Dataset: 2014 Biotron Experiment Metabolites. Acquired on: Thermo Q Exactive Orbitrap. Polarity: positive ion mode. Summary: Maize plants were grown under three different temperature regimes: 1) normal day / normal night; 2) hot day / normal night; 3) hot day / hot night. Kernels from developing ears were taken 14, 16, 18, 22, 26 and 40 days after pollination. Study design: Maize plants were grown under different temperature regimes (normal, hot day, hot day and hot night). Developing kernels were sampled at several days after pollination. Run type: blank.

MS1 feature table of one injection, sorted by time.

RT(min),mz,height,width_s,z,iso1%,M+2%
14.42,298.274,1.8e5,5,1,23,-
14.43,280.264,1.1e5,6,-,-,-
14.43,161.096,5.4e4,5,-,-,-
14.43,195.102,1.1e5,5,-,-,-
14.43,153.103,4.7e4,136,-,-,-
14.44,83.045,8.7e4,6,-,-,-
14.44,507.330,5.5e4,12,-,-,-
14.45,271.227,6.6e4,6,-,-,-
14.45,105.045,6.1e4,1,-,-,-
14.46,81.521,1.3e5,2,-,-,-
14.47,502.375,1.5e5,11,1,35,-
14.47,123.049,1.1e5,14,-,-,-
14.47,252.232,5.2e4,15,-,-,-
14.47,261.243,4.4e4,6,-,-,-
14.48,85.068,4.4e4,8,-,-,-
14.48,269.248,4.4e4,7,-,-,-
14.48,126.078,1.4e5,34,-,-,-
14.48,113.046,1.2e5,1,-,-,-
14.48,127.073,1.2e5,2,-,-,-
14.48,127.062,9.9e4,2,-,-,-
14.48,113.083,7.2e4,2,-,-,-
14.48,73.077,6.4e4,48,-,-,-
14.48,140.093,4.9e4,7,-,-,-
14.48,99.067,4.6e4,30,-,-,-
14.48,309.243,4.4e4,5,-,-,-
14.49,83.077,8.5e4,5,-,-,-
14.49,121.102,3.9e4,5,-,-,-
14.50,251.164,5.4e4,5,-,-,-
14.50,331.224,5.0e4,5,-,-,-
14.52,269.211,1.9e5,6,1,17,-
14.52,458.347,1.3e5,11,-,-,-
14.52,270.243,4.9e4,5,-,-,-
14.52,83.072,4.6e4,6,-,-,-
14.52,286.238,6.4e4,4,-,-,-
14.53,86.097,1.3e5,47,-,-,-
14.53,459.352,4.0e4,9,-,-,-
14.54,89.507,2.0e5,6,-,-,-
14.54,225.222,1.4e5,5,1,19,-
14.54,463.303,7.5e4,10,-,-,-
14.55,81.521,1.1e5,6,-,-,-
14.57,86.097,1.2e5,7,-,-,-
14.57,311.164,7.1e4,5,-,-,-
14.59,414.321,1.1e5,12,1,32,-
14.59,85.068,4.5e4,26,-,-,-
14.61,89.507,1.9e5,2,-,-,-
14.61,277.216,5.6e4,6,-,-,-
14.62,101.061,8.0e4,20,-,-,-
14.63,295.227,2.0e5,7,-,-,-
14.63,317.209,7.7e4,5,-,-,-
14.63,113.017,5.6e4,46,-,-,-
14.63,109.051,4.0e4,13,-,-,-
14.63,81.521,9.9e4,5,-,-,-
14.64,83.053,2.2e5,17,-,-,-
14.64,312.254,1.2e5,5,1,22,-
14.64,253.216,6.6e4,6,-,-,-
14.64,419.276,5.7e4,10,-,-,-
14.64,441.225,4.6e4,4,-,-,-
14.64,277.180,2.0e5,4,1,26,-
14.64,271.227,1.1e5,5,-,-,-
14.64,262.144,8.3e4,4,-,-,-
14.64,436.270,5.2e4,5,-,-,-
14.65,512.416,4.0e4,5,-,-,-
14.66,86.097,1.2e5,6,-,-,-
14.67,81.521,8.9e4,15,-,-,-
14.67,83.045,9.9e4,6,-,-,-
14.69,89.507,1.7e5,1,-,-,-
14.69,310.238,1.6e5,6,1,24,-
14.69,188.119,4.3e4,59,-,-,-
14.69,207.081,3.3e5,5,1,15,-
14.69,137.082,8.8e4,15,-,-,-
14.69,96.081,3.9e4,9,-,-,-
14.71,83.080,1.7e5,4,-,-,-
14.71,83.076,7.6e4,5,-,-,-
14.72,207.175,4.3e4,5,-,-,-
14.73,324.289,1.8e5,4,1,21,-
14.73,365.136,1.1e5,7,1,27,-
14.73,126.078,1.1e5,17,-,-,-
14.73,370.295,7.6e4,11,-,-,-
14.73,83.069,2.4e5,8,-,-,-
14.73,278.248,6.2e4,5,-,-,-
14.73,360.181,5.5e4,6,-,-,-
14.73,795.572,4.1e4,26,-,-,-
14.74,447.314,1.9e5,14,-,-,-
14.74,163.076,1.1e5,7,-,-,-
14.74,343.154,8.8e4,6,-,-,-
14.74,298.274,8.0e4,8,-,-,-
14.74,83.049,4.9e4,11,-,-,-
14.74,375.250,4.4e4,12,-,-,-
14.74,319.224,4.3e4,5,-,-,-
14.74,279.232,1.5e5,6,-,-,-
14.74,468.389,7.6e4,4,-,-,-
14.74,346.271,7.5e4,5,-,-,-
14.74,89.072,5.3e4,26,-,-,-
14.74,183.138,4.4e4,5,-,-,-
14.74,771.573,4.2e4,3,-,-,-
14.76,83.041,2.1e5,9,-,-,-
14.76,83.081,2.2e5,14,-,-,-
14.77,83.076,8.1e4,2,-,-,-
14.77,86.097,1.2e5,3,-,-,-
14.77,448.318,4.9e4,16,-,-,-
14.78,403.249,9.8e4,11,-,-,-
14.78,443.241,5.9e4,10,-,-,-
14.78,83.077,9.4e4,7,-,-,-
14.79,816.625,4.0e4,13,-,-,-
14.79,89.507,2.1e5,11,-,-,-
14.79,336.326,4.0e4,7,-,-,-
14.81,101.060,6.8e4,6,-,-,-
14.81,206.167,1.3e5,5,-,-,-
14.81,132.035,6.1e4,5,-,-,-
14.82,424.363,1.1e5,4,1,30,-
14.82,429.318,4.6e4,5,-,-,-
14.82,311.241,4.1e4,5,-,-,-
14.83,212.053,4.3e4,5,-,-,-
14.83,310.238,1.8e5,5,-,-,-
14.83,299.258,6.2e4,15,-,-,-
14.83,173.108,3.9e4,2,-,-,-
14.84,297.261,4.3e4,7,-,-,-
14.85,313.144,2.0e5,5,1,19,-
14.85,436.270,4.1e4,5,-,-,-
14.86,312.253,1.0e5,9,-,-,-
14.86,149.023,2.7e5,7,1,11,-
14.86,205.086,2.0e5,5,1,14,-
14.87,816.641,4.7e4,8,-,-,-
14.87,684.552,3.9e4,15,-,-,-
14.87,317.209,4.0e4,6,-,-,-
14.88,123.056,5.9e4,30,-,-,-
14.89,83.081,2.2e5,6,-,-,-
14.90,83.053,2.3e5,5,-,-,-
14.90,101.083,5.6e4,6,-,-,-
14.90,380.337,1.5e5,5,-,-,-
14.90,385.292,8.0e4,4,-,-,-
14.91,86.097,1.4e5,2,-,-,-
14.91,363.310,4.4e4,5,-,-,-
14.91,89.507,1.9e5,2,-,-,-
14.92,381.341,3.9e4,5,-,-,-
14.92,101.060,6.6e4,4,-,-,-
14.92,421.266,4.2e4,20,-,-,-
14.93,271.227,1.2e5,5,-,-,-
14.93,402.358,1.0e5,7,-,-,-
14.93,350.327,5.0e4,24,-,-,-
14.94,253.216,7.0e4,5,-,-,-
14.94,343.286,4.5e4,25,-,-,-
14.95,83.041,2.2e5,6,-,-,-
14.95,228.232,1.5e5,7,-,-,-
14.95,83.049,6.2e4,10,-,-,-
14.95,83.045,8.8e4,3,-,-,-
14.96,83.081,2.0e5,5,-,-,-
14.97,336.326,8.1e4,7,1,29,-
14.97,463.131,7.9e4,4,-,-,-
14.97,445.120,4.6e4,6,-,-,-
14.98,480.157,6.7e4,5,-,-,-
14.98,101.083,4.1e4,4,-,-,-
14.98,336.311,2.3e5,5,1,20,-
14.98,341.266,1.2e5,5,-,-,-
14.99,319.284,1.2e5,5,-,-,-
14.99,83.077,8.3e4,2,-,-,-
14.99,784.077,4.9e4,31,-,-,-
15.01,128.082,5.3e4,40,-,-,-
15.01,86.097,1.5e5,4,-,-,-
15.02,770.062,4.1e4,17,-,-,-
15.02,518.479,4.0e4,63,-,-,-
15.02,126.078,1.1e5,18,-,-,-
15.03,86.097,1.3e5,3,-,-,-
15.03,703.576,1.3e5,93,-,-,-
15.03,85.068,4.1e4,5,-,-,-
15.03,689.559,4.1e4,12,-,-,-
15.05,89.507,2.3e5,11,-,-,-
15.05,546.488,1.7e5,56,-,-,-
15.05,700.527,9.3e4,66,-,-,-
15.05,325.310,9.0e4,58,-,-,-
15.06,413.233,1.2e5,14,-,-,-
15.06,101.060,7.1e4,6,-,-,-
15.07,83.053,1.8e5,4,-,-,-
15.08,344.316,6.6e4,5,-,-,-
15.08,305.248,5.4e4,8,-,-,-
15.08,331.263,4.4e4,5,-,-,-
15.09,255.251,6.7e4,7,-,-,-
15.09,811.668,5.8e4,40,-,-,-
15.10,110.522,2.9e5,45,-,-,-
15.10,275.258,6.4e4,5,-,-,-
15.10,291.232,4.4e4,13,-,-,-
15.10,83.069,1.9e5,3,-,-,-
15.11,254.248,3.4e5,7,-,-,-
15.11,83.081,2.2e5,3,-,-,-
15.11,701.532,4.0e4,41,-,-,-
15.11,547.492,7.0e4,35,-,-,-
15.11,314.269,4.3e4,7,-,-,-
15.11,357.302,4.0e4,12,-,-,-
15.12,83.077,8.4e4,1,-,-,-
15.12,83.043,1.2e5,2,-,-,-
15.13,414.430,1.8e5,39,1,32,-
15.13,769.559,4.3e4,15,-,-,-
15.13,772.584,2.9e5,159,-,-,-
15.13,209.190,8.1e4,5,-,-,-
15.13,718.574,5.5e4,69,-,-,-
15.13,130.522,4.5e4,8,-,-,-
15.14,83.081,2.2e5,6,-,-,-
15.15,110.522,2.8e5,66,-,-,-
15.15,98.985,9.8e4,10,-,-,-
15.16,273.221,4.0e4,13,-,-,-
15.16,89.507,2.3e5,5,-,-,-
15.16,704.578,5.4e4,52,-,-,-
15.17,731.608,1.4e5,102,-,-,-
15.17,84.045,1.2e5,15,-,-,-
15.17,743.577,7.9e4,102,-,-,-
15.17,85.068,5.3e4,5,-,-,-
15.17,132.035,6.4e4,2,-,-,-
15.18,83.053,2.1e5,3,-,-,-
15.19,425.215,6.1e4,5,-,-,-
15.19,324.289,4.3e4,7,-,-,-
15.20,403.233,9.8e4,4,1,22,-
15.20,744.590,4.4e5,153,-,-,-
15.21,86.097,2.0e5,7,-,-,-
15.21,83.070,1.9e5,3,-,-,-
15.21,111.117,1.3e5,4,-,-,-
15.21,85.068,4.6e4,15,-,-,-
15.22,199.169,2.7e5,5,1,13,-
15.22,83.045,9.8e4,5,-,-,-
15.22,815.696,4.7e4,6,-,-,-
15.23,83.081,2.4e5,5,-,-,-
15.24,122.547,4.5e5,16,-,-,-
15.25,149.023,4.4e4,8,-,-,-
15.25,86.097,1.7e5,4,-,-,-
15.25,370.332,4.9e4,5,-,-,-
15.26,352.321,6.5e4,6,-,-,-
15.26,771.572,4.5e4,11,-,-,-
15.26,814.633,3.9e5,147,-,-,-
15.26,83.053,1.9e5,5,-,-,-
15.26,366.227,5.1e4,4,-,-,-
15.26,412.777,4.3e4,3,-,-,-
15.26,268.082,4.1e4,3,-,-,-
15.27,371.183,1.1e5,5,-,-,-
15.27,349.200,8.8e4,5,-,-,-
15.27,83.041,2.4e5,19,-,-,-
15.27,83.069,2.2e5,3,-,-,-
15.27,545.452,4.5e4,7,-,-,-
15.28,83.081,2.3e5,5,-,-,-
15.28,742.573,1.7e5,149,-,-,-
15.28,83.040,1.5e5,8,-,-,-
15.29,391.251,2.5e5,25,1,21,-
15.29,773.589,1.4e5,152,-,-,-
15.29,340.284,5.4e4,5,-,-,-
15.29,448.399,5.1e4,32,-,-,-
15.30,89.507,2.0e5,1,-,-,-
15.30,717.562,4.5e4,10,-,-,-
15.32,111.520,4.7e4,21,-,-,-
15.32,83.045,1.0e5,3,-,-,-
15.33,233.151,4.1e4,27,-,-,-
15.33,89.507,2.2e5,3,-,-,-
15.33,101.082,4.6e4,3,-,-,-
15.34,300.290,4.9e4,6,-,-,-
15.34,350.305,4.1e4,5,-,-,-
15.35,125.096,6.8e4,6,-,-,-
15.35,742.540,6.1e4,66,1,59,-
15.35,285.279,5.9e4,7,-,-,-
15.35,141.091,4.0e4,50,-,-,-
15.36,98.985,9.2e4,4,-,-,-
15.36,83.072,7.9e4,3,-,-,-
15.36,101.061,8.9e4,2,-,-,-
15.36,443.241,6.5e4,5,-,-,-
15.37,89.507,2.2e5,2,-,-,-
15.37,716.560,7.9e4,73,-,-,-
15.37,438.286,4.2e4,4,-,-,-
15.37,86.097,2.7e5,7,-,-,-
15.37,223.206,1.4e5,5,1,22,-
15.38,770.063,4.0e4,1,-,-,-
15.38,357.302,3.9e4,15,-,-,-
15.39,498.330,1.0e5,14,-,-,-
15.39,101.083,6.0e4,2,-,-,-
15.40,110.519,5.9e4,14,-,-,-
15.40,105.111,5.3e4,26,-,-,-
15.40,263.237,5.3e4,12,-,-,-
15.41,497.327,3.2e5,14,-,-,-
15.41,89.507,2.2e5,10,-,-,-
15.42,407.279,1.1e5,4,1,36,-
15.42,429.262,6.8e4,5,-,-,-
15.43,533.399,8.9e4,14,1,39,-
15.44,86.097,1.9e5,2,-,-,-
15.45,770.567,7.6e4,65,-,-,-
15.45,795.068,5.3e4,2,-,-,-
15.46,436.238,4.1e4,8,-,-,-
15.47,269.211,6.8e4,23,-,-,-
15.47,413.233,4.4e4,5,-,-,-
15.50,84.045,1.2e5,13,-,-,-
15.51,86.097,1.6e5,4,-,-,-
15.51,126.078,1.0e5,15,-,-,-
15.51,394.353,5.5e4,4,-,-,-
15.51,795.572,5.0e4,2,-,-,-
15.52,98.985,8.1e4,7,-,-,-
15.53,90.507,5.5e4,28,-,-,-
15.55,126.078,1.0e5,17,-,-,-
15.55,732.609,5.7e4,69,-,-,-
15.56,86.097,1.8e5,3,-,-,-
15.56,275.162,4.4e4,5,-,-,-
15.57,133.530,5.8e4,2,-,-,-
15.57,86.097,2.2e5,3,-,-,-
15.57,107.061,4.4e4,7,-,-,-
15.58,274.159,1.5e5,5,-,-,-
15.58,121.102,5.1e4,4,-,-,-
15.58,769.561,4.7e4,2,-,-,-
15.58,147.067,3.9e4,18,-,-,-
15.59,763.595,4.1e4,3,-,-,-
15.61,350.327,4.5e4,5,-,-,-
15.61,83.069,2.7e5,3,-,-,-
15.61,352.321,2.7e5,6,1,21,-
15.61,374.303,8.7e4,5,1,26,-
15.61,101.083,7.8e4,5,-,-,-
15.61,410.374,4.4e4,4,-,-,-
15.62,338.342,4.9e4,48,-,-,-
15.62,784.077,4.8e4,13,-,-,-
15.62,89.507,2.0e5,2,-,-,-
15.62,405.267,5.8e4,9,-,-,-
15.64,83.078,5.7e4,1,-,-,-
15.64,279.159,4.4e4,7,-,-,-
15.65,86.097,2.1e5,3,-,-,-
15.66,576.520,6.7e4,48,-,-,-
15.66,149.023,4.0e4,4,-,-,-
15.67,102.034,3.4e5,21,-,-,-
15.68,326.378,4.0e4,18,-,-,-
15.68,407.279,3.9e4,6,-,-,-
15.69,343.286,4.2e4,11,-,-,-
15.70,86.097,1.9e5,3,-,-,-
15.70,459.245,7.2e4,43,-,-,-
15.70,102.536,4.6e4,18,-,-,-
15.71,407.183,8.1e4,10,-,-,-
15.73,101.083,4.4e4,3,-,-,-
15.73,295.227,4.1e4,17,-,-,-
15.73,83.081,2.3e5,6,-,-,-
15.73,146.072,6.4e4,6,-,-,-
15.73,105.045,5.1e4,2,-,-,-
15.74,140.118,4.2e4,4,-,-,-
15.75,83.072,6.3e4,2,-,-,-
15.75,119.086,5.4e4,8,-,-,-
15.75,268.264,4.3e4,11,-,-,-
15.75,98.985,8.2e4,16,-,-,-
15.76,83.053,1.9e5,5,-,-,-
15.76,101.060,8.4e4,3,-,-,-
15.76,89.507,2.4e5,9,-,-,-
15.76,86.097,1.8e5,3,-,-,-
15.77,274.159,6.0e4,5,-,-,-
15.77,83.077,8.7e4,3,-,-,-
15.77,545.451,4.4e4,9,-,-,-
15.78,83.082,9.6e4,4,-,-,-
15.78,101.083,4.8e4,2,-,-,-
15.80,83.045,7.4e4,6,-,-,-
15.80,83.041,2.4e5,7,-,-,-
15.81,83.053,2.1e5,3,-,-,-
15.82,112.520,4.1e4,4,-,-,-
15.83,83.081,2.1e5,5,-,-,-
15.83,83.077,7.4e4,1,-,-,-
15.85,371.101,4.7e4,4,-,-,-
15.85,186.981,4.0e4,13,-,-,-
15.86,554.176,2.3e5,4,1,41,30
15.86,86.097,2.0e5,2,-,-,-
15.86,447.397,1.5e5,118,-,-,-
15.86,436.226,4.9e4,19,-,-,-
15.86,98.985,7.2e4,3,-,-,-
15.87,101.060,7.5e4,2,-,-,-
15.87,195.123,4.3e4,9,-,-,-
15.88,84.045,1.2e5,20,-,-,-
15.88,167.093,4.3e4,7,-,-,-
15.88,312.326,6.6e4,12,-,-,-
15.89,83.077,9.5e4,5,-,-,-
15.90,113.518,4.1e4,4,-,-,-
15.91,132.035,5.7e4,4,-,-,-
15.91,116.053,4.2e4,4,-,-,-
15.91,231.124,4.0e4,17,-,-,-
15.92,86.097,2.3e5,8,-,-,-
15.92,219.175,9.8e4,5,-,-,-
15.92,382.286,3.9e4,4,-,-,-
15.93,83.081,2.3e5,5,-,-,-
15.93,101.060,8.1e4,2,-,-,-
15.93,126.078,1.1e5,8,-,-,-
15.93,172.153,4.5e4,21,-,-,-
15.94,253.289,7.0e4,13,-,-,-
15.95,83.077,9.0e4,3,-,-,-
15.95,235.206,1.7e5,6,1,15,-
15.95,98.985,7.6e4,5,-,-,-
15.95,101.083,5.0e4,1,-,-,-
15.97,101.099,6.5e4,28,-,-,-
15.97,172.072,5.3e4,53,-,-,-
15.97,443.411,5.1e4,39,-,-,-
15.98,559.440,4.3e4,19,-,-,-
15.99,442.408,1.5e5,103,-,-,-
15.99,419.282,6.5e4,8,-,-,-
16.00,89.507,2.6e5,9,-,-,-
16.00,422.291,1.8e5,5,1,28,-
16.00,405.264,1.3e5,4,-,-,-
16.00,101.045,6.5e4,39,-,-,-
16.00,127.112,1.4e5,5,-,-,-
16.00,427.246,1.2e5,4,1,35,-
16.01,100.059,7.8e4,315,-,-,-
16.01,270.279,5.0e4,6,-,-,-
16.01,279.159,4.2e4,5,-,-,-
16.02,83.045,1.1e5,5,-,-,-
16.02,539.423,5.3e4,56,-,-,-
16.03,98.985,7.6e4,4,-,-,-
16.03,83.077,1.0e5,3,-,-,-
16.05,86.097,2.2e5,4,-,-,-
16.05,424.397,4.8e4,22,-,-,-
